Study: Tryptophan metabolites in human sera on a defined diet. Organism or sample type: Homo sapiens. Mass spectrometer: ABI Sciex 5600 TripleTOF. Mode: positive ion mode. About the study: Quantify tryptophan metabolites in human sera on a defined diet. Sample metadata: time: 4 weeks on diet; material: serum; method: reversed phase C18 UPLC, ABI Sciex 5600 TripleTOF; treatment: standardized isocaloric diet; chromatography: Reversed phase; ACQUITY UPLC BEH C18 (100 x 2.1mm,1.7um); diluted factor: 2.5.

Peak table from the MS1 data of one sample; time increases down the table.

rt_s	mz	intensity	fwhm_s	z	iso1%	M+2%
1030	385.879	3.3e2	14	2	33	-
1030	364.349	3.2e2	14	-	-	-
1030	284.323	2.7e2	9	-	-	-
1030	412.826	2.7e2	14	-	-	-
1030	309.312	2.4e2	14	-	-	-
1030	391.880	2.4e2	16	-	-	-
1030	424.828	2.4e2	9	1	31	-
1030	262.282	2.2e2	12	-	-	-
1030	430.429	2.1e2	21	-	-	-
1030	411.816	2.0e2	16	2	45	-
1030	398.811	1.7e2	14	-	-	-
1030	396.371	1.7e2	23	-	-	-
1030	445.373	1.6e2	18	-	-	-
1030	405.819	1.4e2	18	-	-	-
1030	431.433	1.4e2	23	-	-	-
1030	291.300	1.4e2	11	-	-	-
1030	235.194	1.3e2	14	-	-	-
1030	341.133	1.2e2	16	-	-	-
1030	376.328	1.2e2	21	-	-	-
1030	236.192	1.2e2	18	-	-	-
1030	406.338	1.1e2	21	-	-	-
1030	295.259	1.1e2	9	-	-	-
1030	490.413	9.6e1	23	-	-	-
1030	332.152	8.6e1	25	-	-	-
1030	242.309	8.6e1	18	-	-	-
1030	221.136	7.2e1	18	-	-	-
1033	124.098	4.6e2	34	1	15	-
1033	67.033	4.5e2	25	-	-	-
1033	108.089	3.6e2	23	-	-	-
1033	80.055	3.0e2	25	-	-	-
1033	410.810	2.3e2	23	2	77	-
1033	300.177	2.1e2	16	-	-	-
1033	405.378	1.7e2	34	2	59	-
1033	398.887	1.7e2	21	-	-	-
1033	250.204	1.4e2	18	-	-	-
1033	118.096	1.3e2	23	-	-	-
1033	384.821	1.3e2	18	-	-	-
1033	415.821	9.9e1	18	-	-	-
1033	445.417	9.8e1	25	-	-	-
1033	100.964	8.6e1	18	-	-	-
1033	241.277	8.3e1	39	-	-	-
1033	448.397	7.9e1	16	-	-	-
1033	94.072	7.9e1	18	-	-	-
1033	279.123	7.8e1	18	-	-	-
1033	392.826	7.2e1	11	-	-	-
1033	234.116	7.1e1	18	-	-	-
1033	273.196	6.5e1	16	-	-	-
1033	69.998	6.4e1	18	-	-	-
1035	375.332	2.9e2	9	-	-	-
1035	478.383	2.6e2	23	-	-	-
1035	293.315	1.9e2	16	-	-	-
1035	447.434	1.2e2	14	-	-	-
1035	473.403	8.4e1	11	-	-	-
1035	427.343	7.3e1	30	-	-	-
1035	204.109	6.7e1	16	-	-	-
1037	299.172	5.2e2	18	-	-	-
1037	371.304	1.2e2	23	-	-	-
1037	284.146	1.2e2	11	-	-	-
1037	337.203	1.1e2	21	-	-	-
1037	91.061	7.1e1	23	-	-	-
1037	158.977	6.8e1	21	-	-	-
1037	165.106	5.9e1	21	-	-	-
1040	311.329	3.0e2	21	-	-	-
1040	351.290	2.6e2	28	-	-	-
1040	354.376	2.6e2	11	-	-	-
1040	377.348	2.1e2	21	-	-	-
1040	283.145	1.1e2	21	-	-	-
1040	433.380	8.3e1	9	-	-	-
1042	376.360	1.5e2	14	-	-	-
1042	421.378	1.2e2	9	-	-	-
1044	226.240	4.0e2	14	-	-	-
1044	198.205	3.8e2	16	-	-	-
1044	240.257	3.3e2	16	-	-	-
1044	156.153	3.1e2	14	-	-	-
1044	128.118	2.3e2	11	-	-	-
1044	285.156	1.9e2	23	-	-	-
1044	191.196	1.6e2	12	-	-	-
1047	149.145	2.6e2	16	-	-	-
1047	165.180	1.4e2	18	-	-	-
1049	429.418	2.5e2	44	-	-	-
1049	142.136	2.1e2	12	-	-	-
1049	151.163	1.9e2	12	-	-	-
1049	285.128	1.2e2	9	-	-	-
1051	285.378	4.1e2	16	-	-	-
1051	270.308	4.0e2	16	-	-	-
1051	170.170	2.6e2	18	-	-	-
1051	135.129	2.4e2	18	-	-	-
1051	163.164	2.0e2	16	-	-	-
1051	177.180	1.6e2	18	-	-	-
1051	95.093	1.5e2	23	-	-	-
1051	137.144	1.4e2	16	-	-	-
1051	153.142	1.2e2	23	-	-	-
1053	219.233	5.7e2	9	1	23	-
1053	167.158	1.5e2	14	-	-	-
1053	409.338	9.7e1	11	-	-	-
1056	489.409	3.4e2	9	-	-	-
1056	467.422	3.3e2	9	-	-	-
1056	495.386	2.3e2	11	-	-	-
1056	199.190	1.5e2	9	-	-	-
1056	469.429	1.2e2	18	-	-	-
1056	365.343	9.4e1	14	-	-	-
1056	171.154	8.6e1	11	-	-	-
1058	399.816	3.8e2	11	1	24	-
1058	356.836	2.4e2	14	-	-	-
1058	305.193	2.1e2	21	-	-	-
1058	405.379	2.0e2	14	-	-	-
1058	350.334	1.6e2	14	2	52	-
1058	113.142	9.9e1	9	-	-	-
1058	219.197	9.1e1	16	-	-	-
1058	432.442	9.0e1	11	-	-	-
1058	280.194	8.2e1	14	-	-	-
1060	384.871	4.2e2	37	-	-	-
1060	385.879	2.6e2	14	2	46	-
1060	338.380	1.8e2	11	-	-	-
1060	108.089	1.6e2	16	-	-	-
1060	372.361	1.3e2	9	-	-	-
1060	396.372	1.3e2	21	-	-	-
1060	391.878	1.3e2	11	-	-	-
1060	475.393	1.2e2	21	-	-	-
1060	479.388	9.5e1	9	-	-	-
1060	412.321	8.2e1	9	-	-	-
1060	463.393	7.9e1	16	-	-	-
1060	371.401	6.9e1	16	-	-	-
1060	118.097	4.2e1	11	-	-	-
1063	429.371	2.5e2	16	-	-	-
1063	451.352	1.3e2	9	-	-	-
1063	424.826	7.9e1	14	-	-	-
1063	383.336	7.3e1	16	-	-	-
1063	301.174	7.2e1	25	-	-	-
1063	336.167	6.6e1	16	-	-	-
1065	313.308	4.1e2	12	-	-	-
1065	487.397	6.3e1	16	-	-	-
1070	209.210	8.9e1	14	-	-	-
1072	52.021	3.2e2	41	-	-	-
1072	156.154	2.1e2	18	-	-	-
1072	123.128	1.1e2	14	-	-	-
1074	270.309	5.4e2	14	-	-	-
1074	160.632	5.3e2	16	2	25	-
1074	398.386	5.3e2	23	-	-	-
1074	371.862	5.1e2	18	-	-	-
1074	376.361	4.8e2	11	-	-	-
1074	342.317	4.7e2	11	-	-	-
1074	391.376	4.5e2	23	-	-	-
1074	226.240	4.0e2	14	-	-	-
1074	491.428	4.0e2	21	-	-	-
1074	366.273	3.8e2	11	-	-	-
1074	354.341	3.5e2	14	-	-	-
1074	397.882	3.4e2	14	-	-	-
1074	170.169	3.0e2	11	-	-	-
1074	212.222	2.9e2	16	-	-	-
1074	336.363	2.7e2	7	-	-	-
1074	151.161	2.6e2	16	-	-	-
1074	198.205	2.5e2	14	-	-	-
1074	450.412	2.4e2	11	-	-	-
1074	391.826	2.0e2	16	-	-	-
1074	240.258	2.0e2	21	-	-	-
1074	184.186	1.9e2	11	-	-	-
1074	135.128	1.7e2	16	-	-	-
1074	128.118	1.4e2	9	-	-	-
1074	125.104	1.4e2	16	-	-	-
1074	403.362	1.3e2	30	-	-	-
1074	142.135	1.3e2	14	-	-	-
1074	121.111	1.1e2	14	-	-	-
1074	284.210	8.9e1	18	-	-	-
1076	67.033	5.1e2	46	-	-	-
1076	449.411	2.0e2	25	-	-	-
1076	481.370	1.3e2	7	-	-	-
1076	125.144	4.5e1	16	-	-	-
1081	53.016	3.0e2	21	-	-	-
1081	235.195	2.4e2	16	-	-	-
1081	207.157	1.4e2	9	-	-	-
1081	153.105	7.0e1	32	-	-	-
1081	92.044	5.8e1	87	-	-	-
1081	57.056	5.5e1	51	-	-	-
1081	51.013	5.5e1	23	-	-	-
1083	356.334	5.4e2	28	-	-	-
1083	338.379	5.3e2	25	-	-	-
1083	419.358	4.6e2	9	-	-	-
1083	354.375	4.3e2	9	-	-	-
1083	457.402	3.9e2	11	-	-	-
1083	467.420	3.8e2	11	-	-	-
1083	279.261	3.4e2	11	-	-	-
1083	221.175	3.4e2	7	-	-	-
1083	342.241	3.4e2	37	-	-	-
1083	398.887	3.3e2	14	-	-	-
1083	493.445	3.2e2	14	-	-	-
1083	400.316	3.0e2	23	-	-	-
1083	393.341	2.8e2	14	-	-	-
1083	435.399	2.7e2	14	-	-	-
1083	372.313	2.5e2	21	-	-	-
1083	256.291	2.5e2	41	-	-	-
1083	321.245	2.2e2	14	-	-	-
1083	315.290	2.1e2	25	-	-	-
1083	427.293	2.1e2	11	-	-	-
1083	447.437	2.0e2	16	-	-	-
1083	496.476	2.0e2	14	-	-	-
1083	236.192	2.0e2	18	-	-	-
1083	475.431	1.9e2	23	-	-	-
1083	443.390	1.8e2	12	-	-	-
1083	313.311	1.7e2	14	-	-	-
1083	219.197	1.6e2	7	-	-	-
1083	226.203	1.5e2	18	-	-	-
1083	315.790	1.5e2	14	-	-	-
1083	404.836	1.5e2	14	-	-	-
1083	371.398	1.5e2	14	-	-	-
1083	370.351	1.4e2	34	-	-	-
1083	315.211	1.4e2	11	-	-	-
1083	355.148	1.3e2	16	-	-	-
1083	188.073	1.2e2	14	-	-	-
1083	479.449	1.2e2	14	-	-	-
1083	165.106	1.1e2	39	-	-	-
1083	300.177	1.1e2	78	-	-	-
1083	223.192	1.1e2	37	-	-	-
1083	224.193	1.0e2	18	-	-	-
1083	279.124	1.0e2	25	-	-	-
1083	220.204	9.7e1	12	-	-	-
1083	220.134	9.4e1	41	-	-	-
1083	345.331	9.2e1	41	-	-	-
1083	193.140	6.7e1	37	-	-	-
1083	398.810	6.0e1	14	-	-	-
1083	207.195	5.9e1	9	-	-	-
1083	295.184	5.7e1	37	-	-	-
1086	55.045	3.1e2	30	-	-	-
1086	430.427	2.1e2	37	-	-	-
1086	436.392	1.3e2	44	-	-	-
1086	341.132	1.1e2	39	-	-	-
1086	367.342	8.0e1	64	-	-	-
1086	164.159	5.9e1	30	-	-	-
1086	102.136	4.8e1	18	-	-	-
1086	109.092	4.3e1	23	-	-	-
1086	115.973	3.1e1	18	-	-	-
1090	126.971	7.9e1	23	-	-	-
1090	357.844	5.9e1	21	-	-	-
1090	84.003	4.7e1	28	-	-	-
1093	352.332	3.4e2	51	2	46	-
1093	185.093	2.3e2	14	-	-	-
1093	381.294	2.0e2	18	-	-	-
1093	413.372	1.3e2	14	-	-	-
1093	378.792	1.1e2	23	-	-	-
1093	261.158	8.4e1	23	-	-	-
1093	283.206	7.1e1	16	-	-	-
1093	401.345	2.9e1	21	-	-	-
1095	380.295	2.8e2	55	-	-	-
1095	400.812	1.6e2	41	2	73	-
1095	342.745	1.5e2	14	-	-	-
1095	482.092	6.5e1	11	3	121	-
1095	372.814	5.9e1	34	-	-	-
1095	84.966	5.3e1	18	-	-	-
1095	157.097	4.8e1	18	-	-	-
1095	84.050	4.1e1	32	-	-	-
1097	353.842	4.7e2	14	-	-	-
1097	319.298	2.4e2	16	1	25	-
1097	239.263	1.6e2	32	-	-	-
1097	355.326	1.6e2	34	-	-	-
1097	299.291	1.3e2	11	-	-	-
1099	123.109	1.4e2	97	-	-	-
1099	251.151	4.4e1	30	-	-	-
1099	86.102	3.5e1	18	-	-	-
1102	465.401	1.7e2	28	-	-	-
1102	431.360	5.8e1	23	-	-	-
1102	475.393	5.2e1	21	-	-	-
1104	401.811	9.4e1	30	-	-	-
1104	52.009	4.5e1	41	-	-	-
1104	447.433	4.4e1	16	-	-	-
1106	357.341	5.4e2	9	1	26	-
1106	183.156	4.1e2	11	-	-	-
1106	322.300	4.0e2	23	2	31	-
1106	97.109	3.1e2	11	-	-	-
1106	169.139	2.8e2	14	-	-	-
1106	431.439	2.8e2	18	1	40	-
1106	153.178	2.3e2	11	-	-	-
1106	189.182	1.8e2	11	-	-	-
1106	161.148	1.8e2	11	-	-	-
1106	324.362	1.6e2	14	-	-	-
1106	155.121	1.6e2	14	-	-	-
1106	491.435	1.4e2	16	-	-	-
1106	165.180	1.4e2	9	-	-	-
1106	123.127	1.3e2	9	-	-	-
1106	83.091	1.1e2	9	-	-	-
1106	481.406	1.1e2	11	-	-	-
1106	197.209	9.9e1	12	-	-	-
1106	401.387	9.5e1	18	-	-	-
1106	151.162	8.7e1	9	-	-	-
1106	402.310	7.8e1	18	-	-	-
1106	419.401	6.6e1	21	-	-	-
1106	420.366	6.4e1	48	-	-	-
1106	205.215	6.1e1	18	-	-	-
1109	225.208	5.8e2	11	-	-	-
1109	197.173	5.4e2	11	-	-	-
1109	179.161	5.2e2	14	-	-	-
1109	193.178	5.0e2	11	-	-	-
1109	303.261	4.7e2	11	-	-	-
1109	207.195	4.5e2	14	1	22	-
1109	185.172	4.4e2	11	-	-	-
1109	165.143	4.0e2	11	-	-	-
1109	199.189	3.9e2	11	-	-	-
1109	125.143	3.9e2	11	-	-	-
1109	111.126	3.6e2	11	-	-	-
1109	171.155	3.5e2	11	-	-	-
1109	139.161	3.5e2	11	-	-	-
1109	319.230	3.1e2	14	-	-	-
1109	221.249	3.0e2	11	-	-	-
1109	157.137	2.6e2	9	-	-	-
1109	175.165	2.5e2	11	-	-	-
1109	181.176	2.4e2	11	-	-	-
1109	167.159	2.3e2	11	-	-	-
1109	163.164	2.1e2	16	-	-	-
1109	179.197	1.8e2	11	-	-	-
1109	153.141	1.8e2	11	-	-	-
1109	143.120	1.7e2	11	-	-	-
1109	149.147	1.7e2	14	-	-	-
1109	151.127	1.7e2	14	-	-	-
1109	393.335	1.6e2	21	-	-	-
1109	95.093	1.6e2	16	-	-	-
1109	221.212	1.5e2	11	-	-	-
1109	239.226	1.5e2	16	-	-	-
1109	147.130	1.5e2	16	-	-	-
1109	139.124	1.5e2	18	-	-	-
1109	109.110	1.5e2	21	-	-	-
1109	91.061	1.3e2	16	-	-	-
1109	334.198	1.3e2	11	-	-	-
1109	135.129	1.3e2	11	-	-	-
1109	129.102	1.2e2	9	-	-	-
1109	125.106	1.1e2	23	-	-	-
1109	203.199	1.1e2	14	-	-	-
1109	133.113	1.0e2	14	-	-	-
1109	183.192	1.0e2	11	-	-	-
1109	81.076	9.3e1	18	-	-	-
1109	54.036	8.9e1	23	-	-	-
1109	137.145	7.9e1	9	-	-	-
1109	217.218	6.8e1	9	-	-	-
1109	273.199	5.7e1	11	-	-	-
1109	237.135	5.4e1	41	-	-	-
1109	190.185	5.0e1	9	-	-	-
1109	178.176	3.7e1	41	-	-	-
1111	393.246	2.5e2	11	-	-	-
1111	495.460	1.6e2	30	-	-	-
1111	343.240	1.5e2	11	-	-	-
1111	468.434	1.1e2	14	-	-	-
1111	383.338	1.1e2	16	-	-	-
1111	352.209	1.0e2	11	-	-	-
1111	364.315	9.7e1	18	-	-	-
1111	385.228	8.6e1	18	-	-	-
1111	351.290	8.5e1	30	-	-	-
1111	373.307	8.2e1	23	-	-	-
1111	195.193	5.9e1	9	-	-	-
1111	477.449	5.2e1	18	-	-	-
1113	430.356	9.6e1	18	-	-	-
1113	403.366	5.6e1	11	-	-	-
1113	466.403	5.5e1	14	-	-	-
1113	221.140	4.9e1	25	-	-	-
1113	167.052	4.4e1	14	-	-	-
1116	421.380	1.4e2	18	-	-	-
1116	489.415	1.3e2	16	-	-	-
1116	109.093	3.4e1	18	-	-	-
1118	261.169	1.7e2	30	-	-	-
1118	391.378	1.5e2	25	-	-	-
1118	167.086	1.2e2	80	-	-	-
1118	372.309	1.1e2	32	-	-	-
1118	284.323	1.0e2	39	-	-	-
1118	379.295	1.0e2	34	-	-	-
1118	370.352	8.2e1	18	-	-	-
1118	378.367	7.5e1	23	-	-	-
1118	171.117	7.4e1	64	-	-	-
1118	301.110	3.9e1	18	-	-	-
1120	385.377	5.5e2	34	-	-	-
1120	367.418	2.6e2	46	-	-	-
1120	447.388	2.6e2	12	-	-	-
1120	467.426	2.3e2	23	-	-	-
1120	280.292	1.4e2	7	-	-	-
1120	297.274	1.3e2	25	-	-	-
1120	236.262	1.2e2	28	-	-	-
1120	385.338	9.5e1	21	-	-	-
1120	291.301	9.4e1	16	-	-	-
1120	442.356	8.9e1	14	-	-	-
1120	235.195	8.4e1	16	-	-	-
1120	350.329	8.0e1	18	-	-	-
1120	429.368	6.3e1	28	-	-	-
1122	108.089	3.4e2	37	-	-	-
1122	217.126	2.2e2	21	-	-	-
1122	150.142	1.6e2	57	-	-	-
1122	136.124	1.6e2	94	-	-	-
1122	430.430	1.6e2	16	-	-	-
1122	349.223	1.2e2	16	-	-	-
1122	213.133	8.1e1	28	-	-	-
1122	164.159	6.0e1	23	-	-	-
1122	234.116	5.0e1	69	-	-	-
1122	84.051	3.8e1	18	-	-	-
1127	305.191	2.2e2	55	-	-	-
1127	282.286	1.6e2	23	-	-	-
1127	195.121	1.5e2	71	-	-	-
1127	399.307	1.2e2	23	-	-	-
1127	407.392	9.7e1	71	-	-	-
1127	406.383	9.5e1	32	-	-	-
1127	280.190	9.2e1	32	-	-	-
1127	199.115	8.8e1	39	-	-	-
1127	310.272	4.9e1	18	-	-	-
1127	368.421	4.1e1	23	-	-	-
1127	310.341	3.8e1	14	-	-	-
1132	421.811	8.6e1	25	-	-	-
